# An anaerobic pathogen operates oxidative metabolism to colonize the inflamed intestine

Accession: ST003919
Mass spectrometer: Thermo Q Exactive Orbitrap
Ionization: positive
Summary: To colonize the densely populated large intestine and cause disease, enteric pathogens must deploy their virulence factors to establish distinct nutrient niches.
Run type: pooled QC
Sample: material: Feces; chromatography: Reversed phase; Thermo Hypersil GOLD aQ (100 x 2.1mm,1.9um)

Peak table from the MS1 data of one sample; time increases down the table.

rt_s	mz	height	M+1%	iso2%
66	767.256	1.0e6	-	-
66	211.071	1.0e6	-	-
66	228.050	9.9e5	-	-
66	379.146	9.5e5	-	-
66	140.082	8.9e5	-	-
66	436.167	8.6e5	-	-
66	242.102	7.7e5	-	-
66	288.108	7.6e5	-	-
66	292.114	6.1e6	11	-
66	350.119	5.3e6	13	-
66	314.109	4.6e6	18	-
66	349.135	4.6e6	16	-
66	238.038	4.0e6	10	-
66	190.107	3.0e6	-	-
66	114.091	2.3e6	-	-
66	217.118	2.2e6	-	-
66	258.145	1.9e6	-	-
66	201.087	1.7e6	-	-
66	487.178	1.6e6	-	-
66	318.130	1.6e6	-	-
66	246.061	1.3e6	-	-
66	460.202	1.1e6	-	-
66	356.181	9.6e5	-	-
66	170.081	8.5e5	-	-
66	339.176	6.8e6	17	-
66	216.098	2.3e6	-	-
66	622.255	1.8e6	25	-
66	255.145	1.5e6	-	-
66	508.225	1.4e6	-	-
66	188.121	1.3e6	-	-
66	301.143	1.2e6	-	-
67	242.114	2.8e6	12	-
67	144.102	2.5e6	-	-
67	176.128	2.2e6	-	-
67	305.145	1.1e6	-	-
67	222.054	9.7e5	-	-
67	375.235	9.0e5	-	-
67	381.150	8.3e5	-	-
67	132.121	8.2e5	-	-
67	102.063	4.2e6	-	-
67	154.050	1.8e6	-	-
67	379.182	1.0e6	-	-
67	83.050	1.8e6	-	-
67	192.118	1.7e6	-	-
67	170.092	1.6e6	-	-
67	341.182	1.1e6	-	-
67	338.182	1.1e6	-	-
67	261.200	1.0e6	-	-
67	206.165	9.5e5	-	-
67	232.129	8.4e5	-	-
67	82.066	8.3e5	-	-
67	141.066	5.5e6	-	-
67	383.229	2.6e6	22	-
67	321.112	1.8e6	-	-
67	187.624	1.3e6	-	-
67	294.118	1.1e6	-	-
67	344.156	9.8e5	-	-
68	124.039	5.7e6	-	-
68	147.113	3.3e6	-	-
68	286.140	2.9e6	17	-
68	158.093	1.5e6	-	-
68	269.136	1.1e6	-	-
68	241.130	1.1e6	-	-
68	435.136	9.0e5	-	-
68	273.156	7.8e5	-	-
68	152.057	7.0e6	7	-
68	184.072	5.8e6	-	-
68	212.103	3.7e6	12	-
68	263.124	2.5e6	12	-
68	259.104	2.0e6	-	-
68	187.071	1.7e6	-	-
68	184.061	1.7e6	-	-
68	136.062	1.6e6	-	-
68	269.161	1.4e6	-	-
68	268.104	1.3e6	-	-
68	278.123	1.1e6	-	-
68	204.033	1.1e6	-	-
68	334.161	1.1e6	-	-
68	175.080	8.9e5	-	-
68	374.240	8.4e5	-	-
68	262.103	7.3e6	-	-
68	128.071	6.9e6	7	-
68	187.108	5.4e6	10	-
68	277.103	3.8e6	12	-
68	391.146	3.4e6	-	-
68	361.182	2.8e6	13	-
68	305.134	2.7e6	-	-
68	333.140	1.7e6	-	-
68	323.181	1.4e6	-	-
68	370.136	1.3e6	-	-
68	285.108	1.3e6	-	-
68	296.099	1.1e6	-	-
68	312.082	8.8e5	-	-
68	360.104	8.4e5	-	-
68	123.055	6.7e6	7	-
68	307.150	4.8e6	15	-
68	407.141	2.2e6	-	-
68	252.171	1.7e6	-	-
68	336.140	1.5e6	-	-
68	222.087	9.9e5	-	-
68	95.061	8.8e5	-	-
69	332.156	6.1e6	15	-
69	130.602	5.5e6	-	-
69	245.077	3.7e6	11	-
69	246.181	2.9e6	-	-
69	228.098	2.2e6	-	-
69	264.071	2.1e6	21	-
69	432.172	1.4e6	-	-
69	520.188	1.3e6	-	-
69	455.188	8.4e5	-	-
69	125.071	7.6e5	-	-
69	260.197	7.8e6	-	-
69	217.130	5.2e6	9	-
69	174.087	3.7e6	-	-
69	292.103	3.5e6	14	-
69	206.102	2.1e6	-	-
69	173.129	1.3e6	-	-
69	374.203	1.0e6	-	-
69	217.155	9.6e5	-	-
69	277.139	3.9e6	14	-
69	348.177	2.9e6	15	-
69	246.145	2.0e6	-	-
69	284.099	1.4e6	-	-
69	368.156	1.0e6	-	-
69	158.081	9.7e5	-	-
69	228.146	9.2e5	-	-
70	306.130	3.7e6	14	-
70	255.134	2.5e6	22	-
70	86.097	1.3e6	-	-
70	282.064	8.4e5	-	-
70	166.121	8.2e5	-	-
70	121.040	7.8e5	-	-
70	105.068	7.7e5	-	-
70	186.087	5.7e6	8	-
70	288.203	4.0e6	10	-
70	144.605	3.2e6	-	-
70	260.161	3.2e6	-	-
70	102.091	1.8e6	-	-
70	331.161	1.8e6	-	-
70	385.124	9.4e5	-	-
70	146.093	7.9e6	6	-
70	264.108	2.6e6	11	-
70	421.156	1.9e6	20	-
70	275.124	1.9e6	-	-
70	364.135	1.8e6	-	-
70	386.166	1.4e6	-	-
70	345.177	1.2e6	-	-
70	155.082	1.2e6	-	-
70	224.139	1.1e6	-	-
70	274.187	9.6e5	-	-
70	405.162	9.6e5	-	-
70	393.162	8.9e5	-	-
70	275.135	8.9e5	-	-
70	462.183	8.6e5	-	-
70	194.632	8.2e5	-	-
70	169.036	7.6e5	-	-
70	334.124	7.7e6	14	-
70	392.130	7.5e6	13	-
70	130.098	5.9e6	-	-
70	173.092	5.7e6	7	-
70	219.134	4.9e6	8	-
70	162.076	4.5e6	7	-
70	203.103	3.1e6	-	-
70	230.114	3.0e6	10	-
70	274.103	2.9e6	13	-
70	301.151	2.9e6	15	-
70	233.113	2.3e6	-	-
70	507.157	2.1e6	24	-
70	290.135	1.9e6	-	-
70	446.152	1.8e6	16	-
70	363.151	1.6e6	-	-
70	203.139	1.6e6	-	-
70	359.192	1.3e6	-	-
70	478.178	1.3e6	-	-
70	302.135	1.3e6	-	-
70	449.151	1.2e6	-	-
70	308.170	1.1e6	-	-
70	186.113	1.1e6	-	-
70	347.156	1.0e6	-	-
70	128.082	9.7e5	-	-
70	331.125	9.6e5	-	-
70	261.145	9.5e5	-	-
70	273.119	9.2e5	-	-
70	180.100	8.6e5	-	-
70	338.075	8.6e5	-	-
71	156.066	3.8e6	10	-
71	145.134	3.8e6	9	-
71	280.139	1.9e6	13	-
71	303.155	1.2e6	-	-
71	302.098	1.0e6	-	-
71	190.119	9.8e5	-	-
71	125.130	1.3e6	-	-
71	356.155	1.5e6	15	18
71	247.129	4.3e6	11	-
71	190.107	3.9e6	-	-
71	244.129	1.2e6	-	-
72	204.123	4.8e6	13	-
72	375.151	7.9e5	-	-
72	231.098	1.9e6	-	-
72	231.134	1.1e6	-	-
72	215.139	9.7e5	-	-
72	256.093	2.2e6	12	-
73	188.092	2.9e6	10	-
73	291.082	7.7e5	-	-
74	254.125	1.2e6	-	-
74	274.092	2.7e6	13	-
75	259.129	3.2e6	15	-
75	176.055	1.0e6	-	-
76	208.064	2.1e6	9	-
77	160.061	5.3e6	6	-
77	146.092	3.7e6	-	-
77	140.034	9.6e5	-	-
78	150.058	7.6e6	-	-
78	130.086	4.2e6	-	-
78	303.119	4.8e6	11	-
78	168.066	2.4e6	9	-
79	133.032	1.9e6	7	-
80	130.086	4.9e6	-	-
80	393.286	9.7e5	20	-
81	126.137	8.2e6	-	-
81	72.081	6.5e6	-	-
81	141.959	8.1e5	-	-
81	392.130	2.6e6	15	-
81	222.656	1.1e6	24	-
81	228.146	8.1e5	10	-
82	173.092	1.7e6	8	-
82	303.155	1.3e6	13	98
82	361.172	7.4e6	14	2
82	258.109	1.5e6	11	-
82	417.187	1.1e6	23	-
83	282.120	3.0e6	12	-
83	274.103	1.3e6	12	-
83	158.118	9.4e5	-	-
83	284.099	9.3e5	-	-
83	365.139	1.8e6	17	-
83	421.157	8.9e5	20	-
83	321.129	4.3e6	12	-
83	145.134	3.9e6	-	-
83	105.068	3.7e6	-	-
83	334.124	3.4e6	-	-
83	128.071	1.4e6	-	-
83	264.134	1.8e6	-	-
83	190.119	1.3e6	-	-
84	173.129	2.2e6	23	-
84	288.203	6.8e6	14	-
84	144.605	6.4e6	-	-
84	166.073	4.4e6	-	-
84	175.119	3.9e6	-	-
84	86.097	2.1e6	-	-
84	290.135	2.0e6	-	-
84	192.160	1.5e6	-	-
84	243.145	1.2e6	-	-
84	202.623	1.1e6	-	-
84	272.658	1.1e6	-	-
84	280.139	9.8e5	-	-
84	385.124	8.9e5	-	-
84	247.129	6.9e6	16	-
84	194.632	5.6e6	17	-
84	195.124	4.8e6	16	-
84	174.118	4.4e6	20	-
84	188.116	3.7e6	20	-
84	190.108	3.7e6	-	-
84	446.152	3.0e6	20	-
84	155.082	2.9e6	-	-
84	244.129	2.7e6	-	-
84	331.161	2.7e6	14	-
84	180.100	2.7e6	21	-
84	102.092	2.3e6	-	-
84	285.156	2.2e6	-	-
84	231.134	2.0e6	-	-
84	216.626	2.0e6	-	-
84	375.224	2.0e6	-	-
84	201.627	1.8e6	-	-
84	146.093	1.8e6	-	-
84	286.140	1.7e6	-	-
84	343.161	1.7e6	-	-
84	294.689	1.6e6	-	-
84	347.156	1.5e6	-	-
84	247.125	1.5e6	-	-
84	126.091	1.4e6	-	-
84	338.075	1.3e6	-	-
84	202.597	1.2e6	-	-
84	203.139	1.2e6	-	-
84	370.197	1.1e6	-	-
84	171.113	1.1e6	-	-
84	262.140	1.0e6	-	-
84	180.124	1.0e6	-	-
84	138.043	9.6e5	-	-
84	199.108	9.3e5	-	-
84	273.084	9.2e5	-	-
84	242.114	9.2e5	-	-
84	276.156	8.6e5	-	-
84	128.107	8.3e5	-	-
84	224.139	8.2e5	-	-
84	171.149	8.2e5	-	-
84	146.129	8.1e5	-	-
84	294.677	8.0e5	-	-
84	259.140	8.0e5	-	-
84	269.113	7.9e5	-	-
84	478.178	7.8e5	-	-
84	206.613	7.6e5	-	-
84	215.093	7.6e5	-	-
84	301.151	8.7e6	14	-
84	289.139	8.4e6	14	4
84	153.041	7.1e6	-	-
84	187.108	6.5e6	10	-
84	204.134	5.7e6	-	-
84	231.098	5.5e6	11	-
84	312.111	5.5e6	21	-
84	160.061	5.3e6	-	-
84	159.113	5.2e6	14	-
84	104.053	5.1e6	-	-
84	259.129	5.0e6	13	-
84	347.229	4.5e6	16	-
84	173.140	3.9e6	-	-
84	317.218	3.7e6	17	-
84	188.092	3.6e6	-	-
84	374.240	3.6e6	17	-
84	215.139	3.4e6	-	-
84	175.108	3.3e6	-	-
84	288.659	3.2e6	26	-
84	302.135	3.1e6	-	-
84	359.192	3.1e6	-	-
84	388.255	2.9e6	16	-
84	362.086	2.8e6	-	-
84	345.177	2.8e6	-	-
84	187.624	2.7e6	-	-
84	143.118	2.7e6	-	-
84	168.113	2.7e6	-	-
84	389.239	2.5e6	26	-
84	331.125	2.5e6	-	-
84	274.092	2.4e6	-	-
84	286.097	2.4e6	-	-
84	254.088	2.3e6	-	-
84	256.129	2.2e6	-	-
84	202.119	2.1e6	-	-
84	315.166	2.1e6	-	-
84	414.714	1.9e6	27	-
84	208.064	1.8e6	-	-
84	375.151	1.8e6	-	-
84	154.098	1.8e6	-	-
84	296.099	1.8e6	-	-
84	273.119	1.8e6	-	-
84	186.118	1.7e6	-	-
84	126.055	1.6e6	-	-
84	147.113	1.5e6	-	-
84	97.076	1.5e6	-	-
84	364.198	1.5e6	-	-
84	404.214	1.5e6	-	-
84	322.080	1.4e6	-	-
84	326.182	1.3e6	-	-
84	409.182	1.3e6	-	-
84	356.193	1.3e6	-	-
84	102.055	1.3e6	-	-
84	309.075	1.2e6	-	-
84	240.098	1.2e6	-	-
84	271.153	1.2e6	-	-
84	231.140	1.2e6	-	-
84	305.134	1.2e6	-	-
84	174.113	1.2e6	-	-
84	157.134	1.1e6	-	-
84	356.155	1.1e6	-	-
84	384.188	1.1e6	-	-
84	187.132	1.1e6	-	-
84	288.119	1.1e6	-	-
84	202.611	1.1e6	-	-
84	391.146	1.1e6	-	-
84	287.135	1.1e6	-	-
84	507.157	1.0e6	-	-
84	319.161	9.9e5	-	-
84	461.272	9.9e5	-	-
84	316.150	9.8e5	-	-
84	254.077	9.8e5	-	-
84	297.145	9.4e5	-	-
84	439.157	9.4e5	-	-
84	416.178	9.4e5	-	-
84	348.140	9.3e5	-	-
84	212.092	9.3e5	-	-
84	198.088	9.3e5	-	-
84	254.114	9.2e5	-	-
84	168.066	9.1e5	-	-
84	310.176	9.0e5	-	-
84	291.082	8.8e5	-	-
84	238.147	8.6e5	-	-
84	272.124	8.6e5	-	-
84	196.796	8.1e5	-	-
84	245.629	8.0e5	-	-
84	209.637	8.0e5	-	-
84	210.063	8.0e5	-	-
84	260.161	7.9e5	-	-
84	270.156	7.8e5	-	-
84	273.174	7.8e5	-	-
84	378.081	7.6e5	-	-
84	259.153	7.6e5	-	-
85	113.034	8.6e6	-	-
85	146.118	6.3e6	10	-
85	245.077	5.2e6	11	-
85	140.034	4.6e6	-	-
85	345.141	3.4e6	16	-
85	359.156	2.2e6	-	-
